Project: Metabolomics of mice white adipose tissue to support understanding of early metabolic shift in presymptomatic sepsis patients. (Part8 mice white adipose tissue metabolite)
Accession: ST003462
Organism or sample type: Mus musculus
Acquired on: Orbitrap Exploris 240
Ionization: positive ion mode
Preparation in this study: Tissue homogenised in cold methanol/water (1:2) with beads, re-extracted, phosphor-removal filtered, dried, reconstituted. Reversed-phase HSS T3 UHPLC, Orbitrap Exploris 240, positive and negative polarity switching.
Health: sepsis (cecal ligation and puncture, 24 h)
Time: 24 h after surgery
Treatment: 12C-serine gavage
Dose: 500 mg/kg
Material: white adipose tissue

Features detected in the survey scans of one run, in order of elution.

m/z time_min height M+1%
610.184 14.51 5.3e4 -
512.416 14.52 7.4e4 -
215.126 14.52 6.7e4 -
380.337 14.52 6.5e4 -
408.368 14.52 6.0e4 -
256.300 14.52 5.2e4 -
213.185 14.53 6.7e4 -
230.183 14.53 6.6e4 -
587.868 14.53 6.3e4 -
130.123 14.53 5.5e4 -
608.385 14.54 6.1e4 -
313.177 14.54 5.8e4 -
102.055 14.54 5.3e4 -
213.112 14.54 5.2e4 -
653.407 14.55 6.3e4 -
288.290 14.56 6.6e4 -
402.358 14.56 6.1e4 -
133.959 14.56 5.3e4 -
103.050 14.57 8.2e4 -
489.314 14.57 7.3e4 -
225.185 14.57 5.8e4 -
601.374 14.59 6.9e4 -
511.328 14.59 6.0e4 -
215.164 14.59 5.3e4 -
97.101 14.60 7.4e4 -
206.988 14.60 5.2e4 -
142.123 14.61 6.2e4 -
309.937 14.61 5.5e4 -
270.279 14.62 6.5e4 -
163.075 14.62 6.4e4 -
73.969 14.62 6.4e4 -
543.842 14.62 6.2e4 -
309.241 14.62 5.6e4 -
330.009 14.62 5.4e4 -
253.946 14.63 6.6e4 -
196.126 14.64 6.4e4 -
119.086 14.64 6.1e4 -
347.125 14.64 5.9e4 -
334.308 14.65 1.0e5 -
314.333 14.65 8.0e4 -
181.987 14.65 7.5e4 -
653.406 14.66 7.4e4 -
245.051 14.66 6.0e4 -
88.022 14.67 7.1e4 -
337.932 14.67 6.3e4 -
135.969 14.67 6.1e4 -
203.107 14.67 5.9e4 -
152.969 14.67 5.5e4 -
84.044 14.68 7.1e4 -
89.964 14.68 5.9e4 -
103.050 14.70 6.6e4 -
177.956 14.70 6.2e4 -
285.206 14.70 6.2e4 -
155.047 14.70 5.9e4 -
114.066 14.70 5.7e4 -
352.306 14.70 5.6e4 -
380.301 14.70 5.3e4 -
287.269 14.71 7.9e4 -
609.881 14.71 7.2e4 -
555.354 14.71 6.6e4 -
455.288 14.71 5.8e4 -
614.484 14.71 5.7e4 -
467.301 14.72 7.4e4 -
700.261 14.72 6.1e4 -
144.102 14.72 5.9e4 -
471.796 14.72 5.2e4 -
593.442 14.73 7.1e4 -
142.086 14.73 6.6e4 -
308.279 14.73 6.2e4 -
595.372 14.74 6.7e4 -
313.178 14.74 6.5e4 -
88.039 14.74 6.5e4 -
760.463 14.74 6.4e4 -
215.070 14.74 5.8e4 -
297.242 14.75 6.7e4 -
158.118 14.75 6.0e4 -
348.311 14.75 6.0e4 -
579.863 14.75 5.3e4 -
431.777 14.76 6.6e4 -
148.097 14.76 6.3e4 -
672.411 14.76 6.0e4 -
313.310 14.76 5.5e4 -
367.282 14.77 9.4e4 -
206.988 14.77 6.0e4 -
579.361 14.78 8.8e4 -
246.178 14.78 7.6e4 -
133.959 14.78 7.1e4 -
163.112 14.78 6.5e4 -
143.107 14.78 5.5e4 -
355.286 14.78 5.5e4 -
114.055 14.79 6.6e4 -
285.206 14.79 6.2e4 -
282.204 14.79 5.8e4 -
174.992 14.79 5.4e4 -
744.453 14.79 5.4e4 -
207.159 14.81 6.7e4 -
135.081 14.81 5.6e4 -
104.071 14.82 6.5e4 -
512.416 14.82 5.9e4 -
719.704 14.83 8.0e4 -
